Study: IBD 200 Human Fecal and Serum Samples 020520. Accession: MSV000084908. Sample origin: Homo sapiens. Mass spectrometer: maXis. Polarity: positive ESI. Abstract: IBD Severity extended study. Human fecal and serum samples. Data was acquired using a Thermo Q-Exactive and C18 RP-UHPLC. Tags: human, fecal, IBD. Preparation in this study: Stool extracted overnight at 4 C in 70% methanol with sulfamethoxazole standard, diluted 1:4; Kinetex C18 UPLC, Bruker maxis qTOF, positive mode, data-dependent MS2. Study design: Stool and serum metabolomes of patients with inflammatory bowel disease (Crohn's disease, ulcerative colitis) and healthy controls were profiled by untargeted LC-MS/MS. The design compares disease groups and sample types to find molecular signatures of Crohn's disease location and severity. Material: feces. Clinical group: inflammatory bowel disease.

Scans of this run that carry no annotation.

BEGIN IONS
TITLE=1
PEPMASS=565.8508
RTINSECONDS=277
80.054 19
87.044 6
89.059 62
102.067 36
111.071 6
124.080 36
131.068 5
133.086 100
134.086 4
144.076 15
146.093 22
155.099 19
166.089 15
168.107 9
175.096 6
177.112 53
188.103 10
199.125 8
210.115 5
221.140 10
265.166 6
470.288 9
END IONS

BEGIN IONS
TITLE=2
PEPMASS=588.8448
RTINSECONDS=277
87.044 9
89.059 52
102.068 21
124.080 22
133.085 100
144.076 64
146.093 20
155.096 10
166.089 46
175.091 14
177.111 53
188.104 28
190.120 9
210.116 27
221.138 17
232.130 21
254.143 10
265.145 7
265.163 7
276.156 8
309.192 7
587.320 10
END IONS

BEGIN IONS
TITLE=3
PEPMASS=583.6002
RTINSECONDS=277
73.028 9
87.044 9
89.059 63
102.067 27
117.091 6
124.080 45
131.068 6
133.085 100
134.089 6
144.077 41
146.093 15
155.099 15
166.090 45
168.107 7
177.112 61
188.103 34
199.125 10
210.114 14
221.115 10
221.137 17
232.128 13
393.207 9
END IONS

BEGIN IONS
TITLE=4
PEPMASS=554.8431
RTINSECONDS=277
73.029 11
80.054 15
87.044 16
89.060 55
102.067 28
111.072 5
117.091 6
124.081 33
133.086 100
134.088 8
144.075 14
146.094 11
155.098 16
166.090 16
168.103 6
175.094 7
177.112 49
188.102 15
210.115 9
221.134 15
454.291 17
455.296 9
END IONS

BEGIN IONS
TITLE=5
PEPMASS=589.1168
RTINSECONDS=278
73.029 8
80.054 13
87.044 7
89.059 50
102.067 28
124.080 34
131.070 7
133.086 100
134.089 6
144.076 18
146.093 21
155.098 18
166.089 17
168.105 9
177.112 54
178.114 5
188.103 10
199.124 5
210.117 8
221.138 11
232.131 5
265.165 7
END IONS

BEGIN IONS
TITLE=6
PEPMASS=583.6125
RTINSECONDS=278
80.054 14
87.043 8
89.060 68
102.067 38
113.059 6
117.090 6
124.080 42
133.085 100
137.062 6
144.077 36
146.094 21
155.098 16
166.089 42
168.107 11
177.111 53
188.104 23
210.116 17
221.136 17
232.128 21
265.163 6
309.189 5
437.228 6
END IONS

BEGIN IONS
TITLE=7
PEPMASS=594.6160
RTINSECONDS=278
73.028 8
80.054 10
87.043 13
89.059 64
102.067 29
124.080 24
131.071 8
133.085 100
144.077 37
146.094 23
155.098 7
166.090 35
168.106 9
177.112 55
178.115 7
188.102 24
190.120 7
210.116 13
221.136 16
232.128 12
254.141 11
393.206 8
END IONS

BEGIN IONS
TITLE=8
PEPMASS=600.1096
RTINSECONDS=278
73.027 5
80.054 10
87.043 8
89.059 42
102.067 23
124.081 29
131.069 5
133.085 100
134.090 5
144.076 24
146.093 16
155.099 19
166.090 20
168.106 8
175.095 5
177.112 44
188.103 16
199.123 7
210.117 9
221.137 11
232.128 5
254.143 6
END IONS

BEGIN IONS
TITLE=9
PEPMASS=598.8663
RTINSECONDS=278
80.054 10
87.044 8
89.059 56
102.067 30
117.090 8
124.080 41
131.069 7
133.085 100
134.088 5
144.076 19
146.094 22
155.098 26
166.090 22
168.107 6
175.095 7
177.111 50
188.102 18
199.123 6
210.115 9
221.138 19
232.129 6
265.164 5
END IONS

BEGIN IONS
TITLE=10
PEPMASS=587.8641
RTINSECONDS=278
73.028 8
80.054 9
87.043 9
89.059 56
102.067 25
117.093 5
124.081 32
131.067 5
133.085 100
134.089 7
144.075 12
146.093 23
155.100 17
166.089 14
168.107 9
177.113 45
178.114 4
188.102 16
190.119 5
199.126 5
221.137 9
569.315 5
END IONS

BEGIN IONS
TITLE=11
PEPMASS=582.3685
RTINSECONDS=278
73.027 9
80.054 12
89.059 59
102.067 34
124.080 32
133.086 100
134.090 9
144.076 32
146.093 11
155.098 15
166.088 30
177.111 47
178.119 7
188.102 25
199.125 5
210.113 8
221.137 14
232.127 5
254.145 5
481.257 5
525.289 6
569.318 5
END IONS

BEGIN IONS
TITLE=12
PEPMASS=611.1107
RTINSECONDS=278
80.054 9
87.044 7
89.059 39
102.067 16
117.091 5
122.063 5
124.080 25
131.069 5
133.085 100
144.076 32
146.095 15
155.100 12
166.089 33
168.106 9
177.111 43
188.103 20
199.125 12
210.116 17
221.139 14
232.129 12
235.791 6
254.143 8
END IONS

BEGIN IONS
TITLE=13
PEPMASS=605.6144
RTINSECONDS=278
80.054 9
87.044 11
89.060 48
102.067 25
117.090 10
124.080 37
131.070 10
133.085 100
134.090 7
144.076 23
146.093 16
155.098 19
166.090 45
168.106 13
177.112 52
188.102 33
199.125 10
210.116 19
221.137 17
232.130 11
265.165 7
303.170 12
END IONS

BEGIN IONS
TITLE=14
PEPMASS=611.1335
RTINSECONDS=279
73.028 7
80.054 11
87.044 12
89.059 57
102.067 34
117.090 6
124.080 39
131.069 6
133.085 100
134.088 8
144.076 18
146.093 16
155.099 18
166.090 14
168.106 7
177.112 50
188.102 14
190.120 5
199.125 5
210.116 7
221.137 14
232.128 9
END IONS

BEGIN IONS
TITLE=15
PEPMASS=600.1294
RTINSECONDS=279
73.028 8
80.054 12
87.043 9
89.060 54
102.067 27
124.080 33
131.070 5
133.086 100
134.088 8
144.077 17
146.092 24
155.099 23
166.090 15
168.106 8
177.111 48
188.103 9
199.125 6
210.116 8
221.138 15
232.128 5
254.145 6
265.164 7
END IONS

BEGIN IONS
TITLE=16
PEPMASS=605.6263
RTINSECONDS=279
80.054 17
87.044 15
89.059 58
102.067 24
124.080 34
131.071 7
133.086 100
144.076 34
146.093 22
155.099 20
166.089 28
168.107 10
177.112 67
188.102 20
190.119 9
199.124 9
210.116 15
221.137 22
232.129 15
254.142 10
301.154 9
303.168 11
END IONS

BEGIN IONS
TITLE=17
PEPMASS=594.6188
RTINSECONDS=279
80.055 31
89.059 85
102.067 38
124.080 45
131.071 7
133.085 100
134.089 13
144.077 31
146.096 20
155.098 32
166.090 41
168.107 12
177.111 69
188.103 35
199.124 15
210.114 19
219.122 7
221.139 22
232.130 10
265.160 10
343.159 13
437.237 9
END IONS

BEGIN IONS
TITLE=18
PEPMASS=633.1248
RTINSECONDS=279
87.044 7
89.060 55
102.067 17
117.089 8
124.080 26
133.086 100
134.089 9
144.076 50
146.094 18
155.099 16
166.089 46
168.106 9
175.094 9
177.111 60
188.103 33
210.116 26
221.137 29
232.129 23
235.793 10
254.142 20
265.159 10
276.156 6
END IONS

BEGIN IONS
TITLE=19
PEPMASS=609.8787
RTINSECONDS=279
80.054 13
87.044 7
89.060 52
102.067 39
111.072 5
117.091 6
124.080 45
133.085 100
134.088 5
144.076 17
146.093 23
155.100 19
166.089 11
168.107 7
177.112 49
180.102 6
188.102 10
210.114 6
221.138 15
232.128 6
301.153 5
303.169 16
END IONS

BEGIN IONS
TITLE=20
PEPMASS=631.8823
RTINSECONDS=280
73.028 8
80.054 12
87.044 12
89.059 68
102.067 31
111.073 7
117.090 8
124.081 31
131.070 9
133.085 100
144.076 32
146.093 27
155.098 19
166.089 43
168.106 9
177.112 62
188.103 25
199.124 8
210.117 17
221.138 20
232.131 14
254.143 10
END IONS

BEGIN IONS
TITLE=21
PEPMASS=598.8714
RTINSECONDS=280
73.029 11
80.054 24
87.044 10
89.059 71
102.067 39
111.072 6
117.091 8
124.080 62
133.086 100
134.088 6
144.075 16
146.093 30
155.098 17
166.090 17
168.104 7
175.093 7
177.112 56
188.102 13
199.123 9
210.115 16
221.137 14
265.166 7
END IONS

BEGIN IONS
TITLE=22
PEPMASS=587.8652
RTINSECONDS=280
73.027 8
80.054 22
87.044 11
89.060 56
102.066 22
111.073 6
124.080 31
131.072 5
133.085 100
134.092 5
144.075 11
146.093 27
155.097 11
166.090 16
168.108 11
177.111 28
178.114 11
188.100 8
210.115 14
221.136 16
343.169 6
393.209 6
END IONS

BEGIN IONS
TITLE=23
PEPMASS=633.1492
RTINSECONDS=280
73.029 9
80.055 15
87.044 17
89.060 72
102.068 38
117.092 7
124.081 42
131.071 7
133.087 100
134.089 8
144.078 19
146.094 27
155.101 23
166.091 16
168.109 8
175.095 6
177.114 46
188.104 11
199.126 5
210.118 9
221.140 13
232.133 6
END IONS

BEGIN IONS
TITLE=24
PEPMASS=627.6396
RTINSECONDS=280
80.055 12
87.044 11
89.061 61
102.067 28
117.091 9
124.081 38
131.070 8
133.087 100
144.078 39
146.094 21
155.100 25
166.091 40
175.097 8
177.114 77
188.105 26
199.126 11
210.116 18
221.140 21
232.130 17
254.144 15
624.038 17
625.043 10
END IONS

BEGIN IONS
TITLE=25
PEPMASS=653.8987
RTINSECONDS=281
87.044 9
89.060 46
102.068 26
117.092 7
124.081 26
133.087 100
144.078 16
146.095 21
155.100 22
166.091 21
168.107 11
175.097 9
177.113 64
188.105 16
190.122 6
199.126 11
210.118 17
221.140 27
232.132 8
254.144 7
265.165 6
276.156 8
END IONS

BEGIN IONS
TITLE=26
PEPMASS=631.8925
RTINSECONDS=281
73.029 10
80.055 13
87.045 12
89.060 52
102.068 32
111.074 5
117.092 5
124.082 36
133.087 100
144.079 16
146.094 20
155.100 21
166.090 7
168.108 5
177.114 45
188.105 10
199.126 10
210.119 6
221.140 19
232.130 8
254.144 6
265.164 5
END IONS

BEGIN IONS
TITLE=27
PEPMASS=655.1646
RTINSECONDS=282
73.030 7
80.056 12
87.046 17
89.061 65
102.069 28
117.094 6
124.082 38
131.072 7
133.088 100
134.091 7
144.079 19
146.096 25
155.101 23
166.093 13
168.110 9
175.098 7
177.115 66
188.107 11
199.129 9
210.120 7
221.143 16
232.133 9
END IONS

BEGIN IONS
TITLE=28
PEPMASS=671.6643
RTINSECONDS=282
80.056 8
87.046 8
89.061 51
102.069 22
117.093 8
124.083 31
133.088 100
134.092 6
144.079 32
146.096 17
155.102 19
166.093 31
168.110 12
177.115 59
188.106 27
199.129 10
210.120 15
221.142 21
232.133 17
235.796 6
254.147 13
265.168 9
END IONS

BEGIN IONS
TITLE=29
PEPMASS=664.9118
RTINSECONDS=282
80.056 9
87.046 11
89.061 56
102.069 26
117.092 6
124.083 34
131.072 7
133.088 100
144.079 13
146.096 23
155.101 22
166.092 11
168.109 9
175.099 6
177.115 60
188.107 10
190.123 6
199.129 9
210.119 7
221.142 16
243.156 5
265.166 7
END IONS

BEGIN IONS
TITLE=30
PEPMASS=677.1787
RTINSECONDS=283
73.030 6
80.056 9
87.045 11
89.061 59
102.069 32
117.093 6
124.082 29
131.071 8
133.087 100
144.078 12
146.095 23
155.101 24
166.092 18
168.109 13
175.100 9
177.114 64
188.106 14
199.127 15
210.119 8
221.141 23
232.132 8
265.169 9
END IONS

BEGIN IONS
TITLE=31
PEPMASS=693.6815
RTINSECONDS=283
80.056 8
87.045 10
89.061 50
102.069 20
124.082 29
131.072 10
133.087 100
144.078 30
146.095 21
155.101 20
166.092 26
168.108 14
177.114 56
188.106 24
190.123 8
199.127 13
210.118 16
221.141 28
232.132 15
243.155 10
254.145 12
265.165 10
END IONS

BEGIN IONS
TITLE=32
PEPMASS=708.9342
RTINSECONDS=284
80.056 7
87.045 14
89.061 51
102.068 21
117.092 9
124.082 32
131.071 8
133.087 100
144.079 13
146.096 23
155.101 25
166.092 14
168.109 12
175.098 8
177.114 68
188.105 13
199.128 14
210.119 8
221.141 26
232.132 8
243.153 8
265.167 11
END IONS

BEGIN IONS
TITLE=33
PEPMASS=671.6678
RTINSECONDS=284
87.045 20
89.061 54
102.069 22
117.091 9
124.082 26
131.072 11
133.087 100
144.078 28
146.095 28
155.101 22
166.092 40
168.109 11
175.095 12
177.115 60
188.105 24
199.129 13
210.118 12
221.142 22
232.131 13
254.144 8
265.169 11
309.199 7
END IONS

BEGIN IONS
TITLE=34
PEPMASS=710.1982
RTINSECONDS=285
80.055 7
87.045 12
89.060 55
102.069 19
117.091 6
124.082 31
131.071 7
133.087 100
144.078 12
146.095 24
155.100 22
166.092 16
168.108 10
177.114 64
188.105 12
190.122 7
199.128 12
210.119 8
221.141 23
232.131 9
265.167 10
309.193 6
END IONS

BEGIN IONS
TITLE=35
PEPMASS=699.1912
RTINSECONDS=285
80.055 9
87.045 13
89.061 43
102.068 22
117.092 7
124.082 35
131.071 11
133.087 100
134.091 8
144.078 13
146.095 20
155.100 26
166.092 15
168.109 12
175.097 8
177.113 68
188.106 14
199.127 14
210.119 8
221.140 21
243.155 8
265.166 11
END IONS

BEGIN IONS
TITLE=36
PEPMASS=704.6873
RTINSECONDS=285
87.045 9
89.060 52
102.069 24
117.092 7
124.082 30
131.072 9
133.087 100
134.090 10
144.078 23
146.095 20
155.100 29
166.091 25
168.108 16
175.097 8
177.114 60
188.105 19
199.127 13
210.119 18
221.140 27
232.133 17
265.169 8
309.190 7
END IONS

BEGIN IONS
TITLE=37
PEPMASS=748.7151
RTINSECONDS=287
87.045 11
89.060 39
102.068 14
117.092 8
124.081 26
133.087 100
144.079 25
146.095 16
155.100 19
166.092 27
168.109 12
175.096 8
177.114 68
188.105 26
199.128 15
210.118 18
221.141 29
232.132 18
243.153 8
254.146 13
265.165 12
309.192 7
END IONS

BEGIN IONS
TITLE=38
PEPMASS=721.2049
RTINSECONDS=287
89.061 61
102.068 25
117.093 9
124.082 37
131.071 7
133.087 100
134.091 9
144.078 13
146.095 20
155.100 24
166.091 15
168.108 12
175.097 10
177.115 69
188.105 16
190.122 8
199.126 20
210.119 10
221.141 30
243.154 11
254.150 8
265.168 13
END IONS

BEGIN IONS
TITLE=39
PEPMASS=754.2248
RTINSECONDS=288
87.045 12
89.060 33
102.067 15
117.092 9
124.081 25
131.070 9
133.086 100
144.078 13
146.094 25
155.100 27
166.091 10
168.108 9
177.113 61
188.104 13
190.121 9
199.126 22
221.139 32
232.130 8
243.152 13
254.144 9
265.165 13
309.191 8
END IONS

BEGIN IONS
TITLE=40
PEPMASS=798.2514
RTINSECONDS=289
87.044 18
89.059 45
102.068 13
117.090 11
124.081 25
133.085 100
144.077 11
146.093 19
155.098 22
166.090 17
168.107 14
175.096 10
177.112 74
188.103 17
190.120 11
199.125 17
210.116 11
221.138 42
232.128 9
243.150 12
265.162 18
309.190 8
END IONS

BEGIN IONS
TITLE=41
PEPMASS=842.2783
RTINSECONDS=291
89.060 50
102.068 12
117.092 14
124.081 22
131.070 11
133.086 100
144.077 13
146.094 21
155.101 20
166.091 15
168.108 16
175.097 12
177.113 79
188.105 13
190.120 14
199.127 15
210.118 16
221.139 45
232.130 11
243.153 13
265.164 19
431.281 14
END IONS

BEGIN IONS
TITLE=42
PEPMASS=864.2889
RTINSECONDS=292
87.043 16
89.059 38
102.066 11
117.090 13
124.079 27
131.068 10
133.084 100
144.076 9
146.091 14
155.097 21
166.089 14
168.105 13
175.095 12
177.111 84
188.101 15
190.117 10
199.124 16
210.116 13
219.118 9
221.135 30
243.147 25
265.161 20
END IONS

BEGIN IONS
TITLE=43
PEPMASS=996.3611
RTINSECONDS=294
87.041 19
89.056 40
117.087 17
131.066 10
133.081 100
155.093 19
166.084 12
168.099 18
175.089 12
177.106 63
188.096 11
190.114 9
199.120 31
210.108 15
212.127 10
219.116 18
221.131 39
232.122 12
243.142 20
265.156 27
353.206 11
397.226 11
END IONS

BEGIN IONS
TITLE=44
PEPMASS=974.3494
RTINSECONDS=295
87.040 19
89.056 65
117.088 23
124.076 17
133.081 100
144.071 14
146.089 20
155.093 22
175.088 18
177.105 90
178.109 15
188.095 19
199.118 25
210.111 14
212.124 21
221.133 50
243.144 37
265.155 31
309.178 23
353.201 14
397.230 15
485.276 14
END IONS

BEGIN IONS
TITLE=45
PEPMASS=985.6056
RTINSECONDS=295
87.041 12
89.057 39
102.063 11
117.088 14
124.075 10
131.065 11
133.081 100
146.088 9
155.094 18
166.081 11
168.101 17
175.089 17
177.107 87
188.096 20
190.113 13
199.117 11
221.130 39
234.141 13
243.142 14
254.135 11
265.157 25
309.177 12
END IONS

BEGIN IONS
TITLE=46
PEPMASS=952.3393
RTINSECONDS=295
87.040 15
89.056 57
117.087 16
124.076 18
133.081 100
146.089 15
161.111 23
168.101 23
175.089 14
177.107 79
178.108 11
188.097 13
199.117 25
212.128 16
221.131 59
243.141 39
265.156 28
287.171 11
309.179 19
397.227 12
441.254 18
485.283 11
END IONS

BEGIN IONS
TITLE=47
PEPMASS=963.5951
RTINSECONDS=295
89.056 38
117.086 12
124.078 11
131.065 9
133.081 91
146.089 14
155.094 13
159.097 9
175.094 9
177.106 100
190.113 13
199.119 18
210.110 11
219.114 16
221.131 40
232.120 12
234.140 9
254.135 20
265.156 26
309.178 19
441.251 10
485.272 9
END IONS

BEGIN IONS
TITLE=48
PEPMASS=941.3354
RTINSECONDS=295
87.042 16
89.056 40
131.066 19
133.081 100
146.089 13
155.094 18
166.083 11
168.100 14
175.094 22
177.107 80
188.096 13
199.121 12
210.111 16
212.126 13
221.131 49
232.121 12
243.142 16
256.151 13
265.156 27
266.157 10
309.177 15
353.200 18
END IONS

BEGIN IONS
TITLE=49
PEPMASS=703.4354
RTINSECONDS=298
80.053 9
87.043 12
89.058 52
102.065 22
117.089 10
124.078 38
131.067 12
133.083 100
144.074 20
146.091 33
155.097 19
166.088 25
168.103 20
175.092 8
177.109 69
188.100 15
190.118 9
199.123 15
210.112 13
221.136 25
232.126 12
254.138 13
END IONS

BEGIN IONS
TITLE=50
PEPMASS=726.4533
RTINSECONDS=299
80.054 14
87.044 8
89.059 41
102.067 26
117.090 11
124.079 29
133.085 100
144.076 21
146.092 35
155.097 20
166.088 27
168.106 18
177.111 60
188.100 20
199.127 7
210.114 19
221.137 25
232.124 9
235.793 13
243.149 7
254.139 9
265.161 8
END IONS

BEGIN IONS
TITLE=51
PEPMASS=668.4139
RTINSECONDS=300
80.055 10
87.044 11
89.060 28
102.067 26
117.091 13
124.080 38
133.086 100
134.088 10
144.076 20
146.093 33
155.096 8
166.089 24
168.107 20
175.097 10
177.112 63
188.103 18
190.119 10
199.124 17
210.115 12
221.138 27
254.141 9
265.162 10
END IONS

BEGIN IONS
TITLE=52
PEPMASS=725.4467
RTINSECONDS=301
73.029 11
80.055 10
89.061 58
102.068 29
117.091 20
124.080 45
131.071 26
133.086 100
144.076 15
146.091 25
155.098 26
166.089 26
168.109 18
175.092 10
177.112 61
188.103 14
199.124 15
210.118 16
221.135 26
232.127 22
239.147 10
254.144 17
END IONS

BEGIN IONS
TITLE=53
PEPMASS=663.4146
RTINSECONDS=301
73.030 10
80.054 17
87.044 11
89.060 62
102.067 34
117.089 11
124.080 45
133.085 100
144.077 31
146.092 42
155.097 18
166.090 23
168.105 23
177.111 61
188.102 17
190.119 10
199.126 10
210.116 9
221.138 26
232.128 22
254.145 9
265.146 12
END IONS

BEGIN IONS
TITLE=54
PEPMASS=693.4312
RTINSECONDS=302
80.054 9
87.043 12
89.060 33
102.066 13
124.080 27
131.069 11
133.086 100
144.077 17
146.093 16
155.099 10
166.092 20
168.106 23
175.095 7
177.112 48
188.105 18
199.122 7
210.118 17
221.117 7
221.138 18
232.129 12
243.149 7
265.168 9
END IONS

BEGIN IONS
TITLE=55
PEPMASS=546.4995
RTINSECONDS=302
73.027 9
80.054 23
89.059 63
95.047 6
102.067 54
124.081 48
131.068 7
133.085 100
144.076 15
146.094 20
147.095 7
168.106 9
175.086 6
177.112 33
178.110 7
188.100 14
190.116 6
199.090 8
210.116 7
221.137 7
232.124 6
419.218 7
END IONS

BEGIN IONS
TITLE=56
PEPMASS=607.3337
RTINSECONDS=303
73.029 9
80.054 27
87.044 16
89.059 82
102.067 47
124.081 38
133.085 100
144.076 43
146.093 36
155.100 14
166.088 99
168.104 14
177.111 47
188.102 26
210.116 21
221.136 14
232.128 15
273.161 16
291.169 64
292.171 16
303.168 11
482.222 9
END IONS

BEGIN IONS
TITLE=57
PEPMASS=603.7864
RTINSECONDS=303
73.029 16
80.054 21
89.059 62
102.067 31
124.080 48
133.085 100
134.087 8
144.076 22
146.092 37
155.099 14
166.088 40
168.104 8
175.096 12
177.112 51
188.104 23
199.097 13
207.786 8
212.134 8
221.137 9
232.131 14
254.145 11
291.170 21
END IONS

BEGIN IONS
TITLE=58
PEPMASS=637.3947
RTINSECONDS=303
73.028 7
80.054 17
87.044 20
89.060 69
102.067 36
124.080 60
131.070 8
133.085 100
144.077 25
146.093 33
155.098 18
166.090 22
168.105 12
177.112 65
188.103 19
199.126 11
210.117 15
221.134 16
232.128 18
254.139 8
298.167 8
393.214 7
END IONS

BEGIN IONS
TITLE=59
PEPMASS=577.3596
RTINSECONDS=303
73.028 15
80.053 18
89.059 47
102.067 46
117.092 10
122.064 15
124.080 41
133.086 100
144.075 24
146.095 21
164.919 35
166.089 21
175.088 11
177.112 37
188.103 14
199.127 10
210.114 9
221.137 22
232.133 11
276.159 9
279.825 10
525.293 10
END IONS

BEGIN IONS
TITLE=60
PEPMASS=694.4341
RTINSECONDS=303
73.028 9
87.043 13
89.060 68
102.068 34
117.092 8
124.080 26
131.069 11
133.085 91
134.089 11
144.075 40
146.094 46
155.098 21
166.087 31
168.106 12
177.112 100
188.104 12
190.119 8
221.137 53
232.129 18
265.169 11
276.154 10
298.168 15
END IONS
